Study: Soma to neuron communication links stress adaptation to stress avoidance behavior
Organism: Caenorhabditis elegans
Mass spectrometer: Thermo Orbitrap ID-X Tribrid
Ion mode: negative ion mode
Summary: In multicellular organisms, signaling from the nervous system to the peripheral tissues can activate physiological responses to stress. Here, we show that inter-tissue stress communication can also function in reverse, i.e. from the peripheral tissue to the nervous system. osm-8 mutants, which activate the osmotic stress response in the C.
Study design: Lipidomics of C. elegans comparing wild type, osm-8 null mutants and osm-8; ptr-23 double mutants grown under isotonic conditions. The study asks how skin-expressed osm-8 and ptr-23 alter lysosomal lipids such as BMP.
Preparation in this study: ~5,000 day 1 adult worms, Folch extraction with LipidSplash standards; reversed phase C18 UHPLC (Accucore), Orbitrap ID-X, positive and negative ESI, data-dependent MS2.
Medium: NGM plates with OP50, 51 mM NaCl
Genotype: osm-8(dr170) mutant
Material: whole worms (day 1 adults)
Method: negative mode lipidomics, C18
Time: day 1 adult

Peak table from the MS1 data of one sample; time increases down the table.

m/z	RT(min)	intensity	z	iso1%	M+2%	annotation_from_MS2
808.547	15.48	5.8e5	1	47	-
718.539	15.48	3.1e5	1	40	-	PE 34:0, C39H78NO8P [M-H]-
752.559	15.51	8.6e5	1	42	20	C43H79NO7P-
862.661	15.53	1.3e6	1	53	15	C47H92NO12-
688.528	15.53	7.2e5	1	41	9	C38H76NO7P [M-H]-
879.680	15.53	3.2e5	1	61	17
802.640	15.53	3.1e5	1	54	-	C45H88NO10-
782.570	15.58	3.0e5	1	40	-
872.638	15.61	5.9e5	1	57	17	PC 38:2, C46H88NO8P [M+CH3COO]-
745.586	15.63	8.0e5	1	52	13	C41H82N2O7P-
794.570	15.63	3.1e5	1	60	-	PE 40:4, C45H82NO8P [M-H]-
701.535	15.71	2.4e5	-	-	-
713.536	15.74	1.2e6	-	-	-
967.695	15.74	4.4e5	1	58	21
728.560	15.76	1.3e7	1	46	11
810.562	15.76	7.9e5	1	49	11
741.320	15.76	7.2e5	1	29	-
770.570	15.76	6.8e5	1	54	-	PE 38:2, C43H82NO8P [M-H]-
738.345	15.76	4.5e5	1	33	-
1458.127	15.76	2.9e5	-	-	-	C82H159N2O14P2-
932.638	15.76	2.4e5	1	57	-
395.389	15.79	1.7e6	1	28	-
690.544	15.79	7.9e5	1	46	10	C38H77NO7P-
744.554	15.81	8.6e6	1	46	12
654.568	15.81	8.7e5	1	38	-	C39H76NO6-
740.560	15.81	6.5e5	1	44	-	C42H79NO7P-
826.557	15.81	5.1e5	1	53	-
594.546	15.81	2.6e5	1	41	-	C37H72NO4-
714.544	15.84	4.1e6	1	43	10	C40H77NO7P-
796.547	15.84	2.8e5	1	45	-
752.559	15.86	2.3e6	1	51	13	C43H80NO7P [M-H]-
699.541	15.86	1.5e6	1	43	13
861.669	15.86	2.7e5	1	51	-	C47H94N2O9P-
872.637	15.91	2.9e6	1	57	16	PC 38:2, C46H88NO8P [M+CH3COO]-
954.640	15.91	2.5e5	1	55	19
831.659	15.94	3.5e6	1	56	15
686.594	15.94	9.0e5	1	41	-	C38H77NO5 [M+CH3COO]-
626.572	15.94	4.2e5	1	38	-	C38H76NO5-
913.662	15.96	3.4e5	1	52	16
695.583	16.02	1.2e6	1	49	14	C42H79O7-
742.575	16.04	8.4e5	1	41	10
926.654	16.09	5.8e5	1	59	20
677.536	16.09	3.9e5	1	47	-
713.630	16.09	3.0e5	1	55	-
798.563	16.09	2.6e5	1	46	-
844.651	16.12	9.1e6	1	53	16	C47H90NO11-
716.560	16.12	4.2e6	1	47	12
727.609	16.12	2.2e6	1	51	11
861.669	16.12	1.8e6	1	54	14	C47H94N2O9P-
740.560	16.12	1.6e6	1	52	-	C42H79NO7P-
784.629	16.12	1.4e6	1	45	16	C45H86NO9-
847.625	16.12	1.2e6	1	59	17
820.607	16.12	5.5e5	1	54	38
625.523	16.12	3.0e5	-	-	-
714.544	16.14	4.7e6	1	50	-	C40H78NO7P [M-H]-
796.547	16.14	3.2e5	1	43	-
754.575	16.17	1.4e6	1	42	11	C43H82NO7P [M-H]-
701.536	16.24	2.5e6	1	48	13
729.591	16.24	1.5e6	1	46	13	C41H82N2O6P-
699.541	16.27	1.3e6	1	42	-
732.555	16.27	4.8e5	1	49	-	C40H80NO8P [M-H]-
758.570	16.27	4.4e5	1	59	13	PE 37:1, C42H82NO8P [M-H]-
713.630	16.27	3.3e5	-	-	-
727.609	16.29	4.5e5	1	45	-
876.677	16.29	4.4e5	1	54	-	C48H94NO12-
770.570	16.32	2.4e6	1	50	13
893.695	16.32	1.2e6	1	51	14
651.520	16.32	6.1e5	1	39	-
742.575	16.35	1.2e7	1	45	13
646.564	16.35	1.9e6	1	39	10
824.578	16.35	7.0e5	1	48	15
409.405	16.37	4.8e6	1	27	4
716.560	16.40	8.8e6	1	44	10	C40H79NO7P-
860.637	16.40	6.2e5	1	60	17	PC 37:1, C45H88NO8P [M+CH3COO]-
832.643	16.40	3.6e5	1	53	13	C44H88NO7P [M+CH3COO]-
798.562	16.42	6.6e5	1	47	10
754.575	16.50	9.0e5	1	52	15
820.585	16.50	2.6e5	1	47	-	PE 42:5, C47H84NO8P [M-H]-
758.570	16.52	9.7e5	1	51	-	PE 37:1, C42H82NO8P [M-H]-
638.573	16.52	4.6e5	1	40	-
741.588	16.52	3.7e5	-	-	-
728.526	16.55	3.3e5	-	-	-
730.599	16.55	3.1e5	1	49	-
704.559	16.55	2.4e5	1	32	-	C39H80NO7P [M-H]-
728.560	16.57	4.2e7	1	44	11	C41H80NO7P [M-H]-
668.583	16.57	9.8e6	1	44	9	C40H78NO6-
608.562	16.57	3.1e6	1	45	10	C38H74NO4-
671.558	16.57	2.1e6	1	45	9
1458.127	16.57	1.5e6	1	94	49	C82H159N2O14P2-
810.562	16.57	1.4e6	1	54	-
768.544	16.57	6.2e5	1	69	-
644.539	16.57	5.4e5	1	36	26
1338.128	16.57	4.4e5	1	113	53
313.078	16.57	4.2e5	-	-	-
722.554	16.57	3.3e5	1	37	-
1480.109	16.57	2.6e5	1	108	51
419.228	16.57	2.4e5	1	25	-
796.585	16.60	2.9e5	1	52	-	PE 40:3, C45H84NO8P [M-H]-
768.591	16.60	2.8e5	1	41	-
409.405	16.62	3.4e5	1	31	-
709.598	16.65	2.7e5	1	47	-	C43H81O7-
700.609	16.68	5.3e6	1	46	12	C41H82NO7-
640.588	16.68	2.3e6	1	47	10
703.584	16.68	1.6e6	1	47	12
676.565	16.68	7.1e5	1	50	28	C39H79ClNO5-
845.674	16.68	6.9e5	1	56	15
800.571	16.68	6.1e5	1	57	-
782.612	16.68	2.7e5	1	50	-
784.585	16.70	3.2e5	-	-	-	PE 39:2, C44H84NO8P [M-H]-
762.625	16.70	2.5e5	1	55	-
623.573	16.73	1.6e6	1	44	9	C38H75N2O4-
756.590	16.73	9.5e5	1	53	-
817.559	16.73	8.8e5	1	47	13
626.548	16.73	3.3e5	-	-	-
665.536	16.75	7.2e5	1	40	7
744.591	16.75	2.6e5	1	49	-
758.570	16.78	2.9e6	1	47	12
754.575	16.78	1.1e6	1	50	-	C43H81NO7P-
704.560	16.78	2.6e5	1	52	-
730.575	16.80	3.7e7	1	44	11	C41H81NO7P-
858.666	16.80	1.5e6	1	59	18	C48H92NO11-
812.578	16.80	1.2e6	1	50	14
1462.158	16.80	1.2e6	1	93	49	C82H163N2O14P2-
875.685	16.83	2.8e6	1	58	17
529.462	16.83	1.1e6	1	40	8
641.518	16.85	3.9e5	1	50	-
784.585	16.90	8.6e5	1	46	14
599.526	16.93	2.5e5	-	-	-
743.607	16.93	2.4e5	1	50	-
890.693	16.95	1.7e6	1	49	17	C49H96NO12-
830.671	16.95	3.5e5	1	53	-	C47H92NO10-
716.559	16.98	5.2e5	1	49	-	C40H79NO7P-
907.711	16.98	3.5e5	1	52	14
756.591	17.01	1.9e6	1	48	11
773.617	17.03	3.1e5	1	46	-	C43H87N2O7P [M-H]-
679.551	17.11	5.5e5	1	50	11
423.420	17.13	3.7e5	-	-	-
703.551	17.13	3.0e5	1	49	-
772.585	17.16	2.6e6	1	48	12
769.351	17.16	1.6e6	1	38	-
872.682	17.16	1.3e6	1	59	18	C49H94NO11-
766.376	17.16	1.1e6	1	33	-
854.588	17.16	2.6e5	1	43	-
866.337	17.16	2.6e5	1	56	-
742.575	17.18	4.1e6	1	50	-
652.588	17.18	2.0e6	1	44	11
718.575	17.18	8.3e5	1	49	14
824.578	17.18	3.8e5	1	54	-
655.563	17.18	3.1e5	1	37	-
682.599	17.21	3.8e7	1	43	10	C41H80NO6-
622.577	17.21	1.0e7	1	42	8	C39H76NO4-
685.573	17.21	7.0e6	1	44	12
658.554	17.21	1.9e6	1	46	29
1307.187	17.21	3.7e5	-	-	-
668.583	17.21	3.7e5	1	37	-	C40H78NO6-
1366.160	17.21	3.1e5	1	73	45
723.614	17.23	4.7e6	1	50	11	C44H83O7-
727.572	17.23	3.2e6	1	45	13
782.560	17.23	2.1e6	1	57	15
764.601	17.23	1.3e6	1	49	13
744.614	17.23	1.1e6	1	51	16
736.570	17.23	6.4e5	1	50	-
889.700	17.23	4.6e5	1	69	-	C49H98N2O9P-
768.635	17.23	3.9e5	1	48	-
805.617	17.23	2.9e5	1	50	-
772.538	17.23	2.5e5	1	43	-
730.547	17.28	3.0e5	-	-	-
714.625	17.31	1.3e6	1	45	13	C40H81NO5 [M+CH3COO]-
654.604	17.31	5.7e5	1	40	-
717.599	17.31	5.4e5	1	39	-
859.690	17.31	4.8e5	1	54	19	C48H96N2O8P-
755.640	17.36	2.2e6	1	49	13
423.420	17.36	1.3e6	1	30	-
527.447	17.36	1.1e6	1	42	-
753.624	17.36	2.6e5	1	37	-
872.682	17.39	5.2e6	1	57	19	C49H94NO11-
744.591	17.39	3.5e6	1	50	13
772.585	17.39	1.4e6	1	49	12	PE 38:1, C43H84NO8P [M-H]-
812.660	17.39	7.5e5	1	50	13	C47H90NO9-
875.657	17.39	6.6e5	1	50	17
954.685	17.39	5.4e5	1	52	25
826.594	17.39	3.9e5	-	-	-
848.638	17.39	3.8e5	1	57	30	C46H91NO10P-
742.575	17.41	2.4e6	1	47	-
889.701	17.44	7.4e5	1	52	17	C49H98N2O9P-
798.601	17.46	7.1e5	1	52	15
904.709	17.51	4.2e5	1	53	-	C50H98NO12-
730.547	17.54	3.5e5	1	44	-
727.573	17.56	2.7e6	1	48	11
921.727	17.56	2.6e5	1	63	20
744.591	17.59	4.4e6	1	47	12
696.614	17.59	8.5e5	1	50	-	C40H79NO4 [M+CH3COO]-
826.594	17.59	5.4e5	1	57	17
679.552	17.59	4.5e5	1	48	14
699.589	17.59	3.8e5	-	-	-
654.604	17.64	3.5e5	1	48	-	C38H77NO3 [M+CH3COO]-
841.640	17.64	3.5e5	-	-	-
728.641	17.67	5.7e5	1	46	-	C41H83NO5 [M+CH3COO]-
803.580	17.69	2.9e5	1	51	-
684.615	17.69	2.6e5	1	45	-
